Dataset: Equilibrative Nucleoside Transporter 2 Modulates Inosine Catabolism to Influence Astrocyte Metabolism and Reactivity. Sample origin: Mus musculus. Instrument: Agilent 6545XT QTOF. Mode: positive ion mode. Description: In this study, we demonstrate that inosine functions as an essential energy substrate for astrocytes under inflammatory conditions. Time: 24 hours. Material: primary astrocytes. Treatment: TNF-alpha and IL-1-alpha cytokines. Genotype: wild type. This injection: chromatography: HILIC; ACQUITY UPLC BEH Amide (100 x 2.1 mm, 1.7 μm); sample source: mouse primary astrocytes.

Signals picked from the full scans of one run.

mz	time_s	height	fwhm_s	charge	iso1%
219.043	140	6.7e2	4	-	-
180.102	140	4.8e2	37	-	-
74.096	140	4.0e2	14	-	-
169.133	140	3.9e2	16	-	-
355.117	140	6.3e2	9	-	-
129.102	140	5.8e2	19	-	-
222.084	140	5.1e2	4	-	-
195.122	140	3.9e2	9	-	-
112.095	140	3.8e2	15	-	-
95.025	140	2.6e2	3	-	-
196.006	141	7.7e2	5	-	-
246.067	141	7.2e2	4	-	-
291.070	141	6.7e2	13	-	-
322.022	141	3.1e2	2	-	-
240.077	141	9.1e2	4	-	-
84.974	141	7.7e2	5	-	-
170.026	141	6.7e2	5	-	-
100.039	141	6.1e2	4	-	-
213.032	141	5.7e2	4	-	-
250.080	141	4.5e2	4	-	-
228.097	141	4.3e2	4	-	-
98.006	141	3.9e2	3	-	-
181.124	141	3.7e2	8	-	-
168.011	141	3.4e2	2	-	-
56.049	141	3.0e2	3	-	-
239.222	141	2.8e2	8	-	-
81.045	142	1.1e3	9	-	-
185.038	142	1.1e3	4	-	-
306.049	142	7.1e2	5	-	-
204.116	142	4.4e2	3	-	-
124.025	142	3.8e2	14	-	-
324.006	142	3.8e2	2	-	-
101.070	142	3.5e2	4	-	-
128.016	142	3.5e2	3	-	-
449.358	143	3.7e2	19	-	-
242.099	143	1.1e3	4	-	-
152.070	143	6.9e2	27	-	-
231.083	143	5.2e2	4	-	-
209.102	143	3.7e2	4	-	-
96.045	143	3.6e2	3	-	-
109.065	144	5.9e2	10	-	-
202.106	144	5.6e2	10	-	-
90.054	144	4.4e2	3	-	-
223.021	144	3.3e2	3	-	-
59.049	144	2.8e2	4	-	-
80.050	144	2.8e2	5	-	-
109.076	144	1.0e3	16	-	-
157.169	144	5.9e2	41	-	-
118.122	144	5.2e2	17	-	-
210.196	144	2.7e2	4	-	-
226.179	144	2.6e2	3	-	-
124.076	145	7.5e2	7	-	-
421.328	145	6.5e2	22	-	-
111.055	145	4.3e2	6	-	-
170.118	145	3.5e2	11	-	-
250.986	145	3.2e2	5	-	-
160.901	145	6.1e2	9	-	-
447.344	145	4.5e2	22	-	-
105.954	145	3.0e2	6	-	-
181.126	146	3.1e2	5	-	-
244.931	146	2.8e2	4	-	-
112.095	146	2.8e2	3	-	-
400.350	146	2.1e2	3	-	-
150.077	146	9.8e2	6	-	-
222.112	146	5.1e2	25	-	-
269.161	146	4.1e2	5	-	-
211.134	146	2.9e2	7	-	-
181.133	146	2.7e2	5	-	-
194.117	147	9.7e2	46	-	-
237.194	147	3.8e2	22	-	-
113.115	148	5.2e2	18	-	-
102.091	148	5.1e2	21	-	-
110.060	148	3.0e2	5	-	-
110.096	148	1.2e3	20	-	-
96.080	148	9.9e2	44	-	-
134.081	148	8.7e2	8	-	-
156.029	148	6.5e2	3	-	-
169.061	148	6.2e2	3	-	-
80.050	148	5.6e2	18	-	-
247.074	148	4.9e2	5	-	-
162.013	148	4.3e2	2	-	-
133.104	148	4.3e2	14	-	-
372.248	148	4.0e2	2	-	-
184.180	148	4.0e2	15	-	-
149.096	148	3.4e2	5	-	-
141.065	148	3.2e2	3	-	-
225.206	148	3.1e2	12	-	-
292.095	149	1.1e3	3	-	-
314.077	149	6.2e2	3	-	-
143.154	149	6.1e2	25	-	-
90.110	149	5.5e2	8	-	-
243.133	149	4.9e2	4	-	-
210.196	149	3.9e2	4	-	-
213.207	149	3.7e2	3	-	-
274.085	149	3.6e2	2	-	-
75.986	149	3.0e2	3	-	-
229.062	149	2.7e2	3	-	-
182.003	149	6.6e2	7	-	-
115.076	149	6.5e2	23	-	-
155.071	149	6.1e2	18	-	-
219.141	149	5.8e2	12	-	-
171.021	149	5.2e2	4	-	-
234.090	149	4.8e2	7	-	-
120.044	149	4.6e2	3	-	-
118.065	149	4.6e2	4	-	-
228.005	149	4.5e2	5	-	-
277.976	149	3.0e2	2	-	-
337.141	150	1.1e3	5	-	-
391.283	150	8.6e2	7	-	-
497.021	150	7.2e2	5	-	-
131.007	150	7.2e2	5	-	-
108.056	150	6.1e2	3	-	-
359.123	150	5.8e2	9	-	-
172.181	150	5.7e2	16	-	-
169.029	150	4.0e2	4	-	-
179.105	150	3.7e2	6	-	-
116.050	150	3.6e2	3	-	-
120.057	150	3.4e2	3	-	-
95.048	150	3.0e2	3	-	-
79.054	150	8.8e2	7	-	-
93.034	150	8.2e2	5	-	-
275.979	150	7.1e2	7	-	-
109.065	150	6.9e2	6	-	-
118.041	150	5.0e2	5	-	-
499.019	150	4.9e2	4	-	-
116.071	150	4.3e2	5	-	-
154.086	150	4.3e2	29	-	-
155.108	150	4.2e2	7	-	-
320.066	150	3.7e2	2	-	-
408.178	150	3.0e2	2	-	-
81.913	150	2.7e2	8	-	-
128.070	151	8.4e2	24	-	-
111.080	151	6.9e2	6	-	-
108.044	151	6.5e2	17	-	-
74.060	151	3.5e2	19	-	-
198.113	151	3.1e2	6	-	-
375.097	151	2.9e2	4	-	-
288.087	151	2.8e2	3	-	-
168.065	151	2.6e2	7	-	-
108.080	151	5.3e2	45	-	-
134.118	151	4.0e2	8	-	-
156.077	151	3.9e2	4	-	-
148.097	151	2.3e2	6	-	-
130.142	152	1.0e3	15	-	-
297.961	152	4.5e2	7	-	-
87.026	152	3.8e2	3	-	-
229.229	152	3.2e2	4	-	-
85.028	152	8.7e2	12	-	-
180.077	152	5.8e2	2	-	-
196.143	152	5.3e2	10	-	-
114.092	152	5.1e2	26	-	-
96.056	152	4.5e2	2	-	-
137.097	152	4.5e2	17	-	-
123.117	152	4.4e2	41	-	-
186.113	152	3.7e2	6	-	-
186.076	152	3.3e2	4	-	-
82.065	153	1.1e3	35	-	-
300.100	153	1.0e3	3	-	-
228.192	153	5.9e2	25	-	-
87.044	153	4.5e2	20	-	-
226.107	153	3.9e2	14	-	-
239.222	153	3.5e2	9	-	-
75.001	153	3.5e2	8	-	-
116.016	153	1.2e3	4	-	-
142.142	153	5.9e2	17	-	-
259.165	153	5.9e2	3	-	-
205.993	153	5.3e2	3	-	-
100.021	153	4.1e2	3	-	-
89.059	153	3.5e2	3	-	-
281.988	154	8.3e2	8	-	-
125.071	154	7.1e2	31	-	-
112.076	154	5.9e2	41	-	-
451.167	154	5.8e2	2	-	-
237.036	154	3.2e2	3	-	-
485.430	154	3.0e2	6	-	-
93.044	155	9.6e2	2	-	-
283.070	155	5.3e2	2	-	-
100.040	155	4.3e2	5	-	-
96.068	155	4.3e2	6	-	-
241.079	156	9.9e2	3	-	-
277.062	156	9.3e2	2	-	-
109.101	156	7.0e2	45	-	-
393.089	156	6.4e2	2	-	-
174.013	156	5.2e2	2	-	-
219.098	156	3.6e2	2	-	-
160.096	156	7.0e2	2	-	-
436.090	156	7.0e2	18	-	-
101.060	156	6.7e2	27	-	-
116.071	156	5.1e2	12	-	-
109.040	156	4.9e2	6	-	-
194.102	156	4.8e2	7	-	-
172.097	156	4.3e2	14	-	-
212.129	156	3.4e2	13	-	-
176.092	156	3.4e2	5	-	-
102.055	157	1.1e3	14	-	-
417.095	157	5.9e2	18	-	-
140.069	157	5.4e2	11	-	-
142.122	157	4.9e2	16	-	-
228.090	157	4.7e2	16	-	-
393.286	157	4.1e2	42	-	-
